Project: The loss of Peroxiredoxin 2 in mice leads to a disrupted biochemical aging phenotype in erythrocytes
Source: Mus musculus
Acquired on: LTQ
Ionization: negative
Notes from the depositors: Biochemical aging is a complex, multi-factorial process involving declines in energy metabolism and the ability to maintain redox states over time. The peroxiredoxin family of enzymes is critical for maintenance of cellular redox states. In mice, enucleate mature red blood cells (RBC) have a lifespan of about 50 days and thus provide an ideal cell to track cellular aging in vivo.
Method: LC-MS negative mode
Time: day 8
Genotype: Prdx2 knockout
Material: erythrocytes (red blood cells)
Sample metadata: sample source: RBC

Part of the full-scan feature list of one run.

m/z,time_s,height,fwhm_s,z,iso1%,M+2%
846.0,320,7.4e3,3,-,-,-
534.2,320,6.6e3,1,-,-,-
854.0,320,6.4e3,3,-,-,-
435.2,320,6.3e3,2,-,-,-
370.4,320,6.1e3,2,-,-,-
466.5,320,5.9e3,6,-,-,-
593.4,320,5.5e3,3,-,-,-
725.5,320,5.3e3,2,-,-,-
674.5,320,4.9e3,3,-,-,-
655.3,320,4.3e3,7,-,-,-
754.5,320,3.6e3,2,-,-,-
296.6,321,9.8e3,1,-,-,-
247.5,321,9.5e3,2,-,-,-
408.1,321,8.5e3,2,-,-,-
433.5,321,7.8e3,6,-,-,-
393.3,321,6.7e3,1,-,-,-
379.3,321,6.3e3,3,-,-,-
579.9,321,6.2e3,3,-,-,-
610.5,321,5.9e3,2,-,-,-
532.5,321,5.4e3,2,-,-,-
529.4,321,5.1e3,7,-,-,-
702.5,321,5.1e3,1,-,-,-
588.3,321,5.1e3,2,-,-,-
551.3,321,4.3e3,1,-,-,-
536.4,321,4.2e3,4,-,-,-
612.8,321,2.0e3,5,-,-,-
465.5,321,9.3e3,8,-,-,-
499.3,321,8.3e3,2,-,-,-
488.9,321,7.4e3,3,-,-,-
153.2,321,6.3e3,11,-,-,-
437.0,321,4.6e3,3,-,-,-
587.4,321,4.0e3,1,-,-,-
556.7,321,3.3e3,3,-,-,-
614.5,321,3.2e3,3,-,-,-
441.1,322,9.3e3,1,-,-,-
401.4,322,7.3e3,3,-,-,-
358.2,322,6.3e3,3,-,-,-
366.1,322,6.1e3,3,-,-,-
526.4,322,5.3e3,5,-,-,-
322.5,322,4.6e3,11,-,-,-
392.4,322,8.7e3,11,-,-,-
362.8,322,7.9e3,3,-,-,-
653.5,322,6.9e3,2,-,-,-
656.4,322,6.4e3,5,-,-,-
207.2,322,6.0e3,3,-,-,-
567.6,322,5.5e3,2,-,-,-
543.2,322,4.3e3,4,-,-,-
322.3,322,4.1e3,4,-,-,-
763.5,322,4.0e3,3,-,-,-
288.5,322,2.8e3,2,-,-,-
246.3,322,3.3e3,6,-,-,-
594.5,322,2.8e3,6,-,-,-
110.3,322,2.0e3,3,-,-,-
386.1,323,9.5e3,3,-,-,-
818.1,323,6.9e3,4,-,-,-
191.3,323,5.9e3,6,-,-,-
674.0,323,4.5e3,2,-,-,-
296.3,323,3.9e3,9,-,-,-
670.6,323,3.3e3,3,-,-,-
639.1,323,3.1e3,2,-,-,-
437.4,323,1.1e4,4,-,-,-
382.4,323,6.8e3,4,-,-,-
419.2,323,6.5e3,7,-,-,-
310.5,323,6.4e3,6,-,-,-
512.4,323,6.0e3,5,-,-,-
535.9,323,5.5e3,3,-,-,-
308.4,323,4.7e3,6,-,-,-
532.1,323,4.0e3,3,-,-,-
625.2,323,3.0e3,4,-,-,-
627.7,323,2.4e3,2,-,-,-
426.3,323,7.0e3,3,-,-,-
154.3,323,4.0e3,7,-,-,-
527.3,324,1.0e4,1,-,-,-
371.3,324,9.6e3,3,-,-,-
619.5,324,8.2e3,2,-,-,-
652.6,324,7.8e3,2,-,-,-
819.1,324,7.5e3,3,-,-,-
487.3,324,7.0e3,2,-,-,-
374.2,324,6.8e3,3,-,-,-
247.2,324,3.9e3,2,-,-,-
869.6,324,3.4e3,2,-,-,-
486.4,324,2.8e3,1,-,-,-
657.1,324,2.7e3,4,-,-,-
307.3,324,1.1e4,3,-,-,-
309.3,324,1.1e4,4,-,-,-
430.3,324,1.0e4,3,-,-,-
393.0,324,9.6e3,5,-,-,-
635.7,324,7.7e3,2,-,-,-
358.6,324,7.4e3,5,-,-,-
286.7,324,7.0e3,2,-,-,-
436.5,324,5.0e3,4,-,-,-
531.4,324,4.1e3,4,-,-,-
336.2,324,3.4e3,3,-,-,-
684.3,324,2.9e3,3,-,-,-
496.2,324,1.2e4,2,-,-,-
375.0,324,5.4e3,3,-,-,-
667.2,324,4.6e3,5,-,-,-
516.3,324,4.5e3,6,-,-,-
592.8,324,4.1e3,2,-,-,-
535.2,324,3.9e3,3,-,-,-
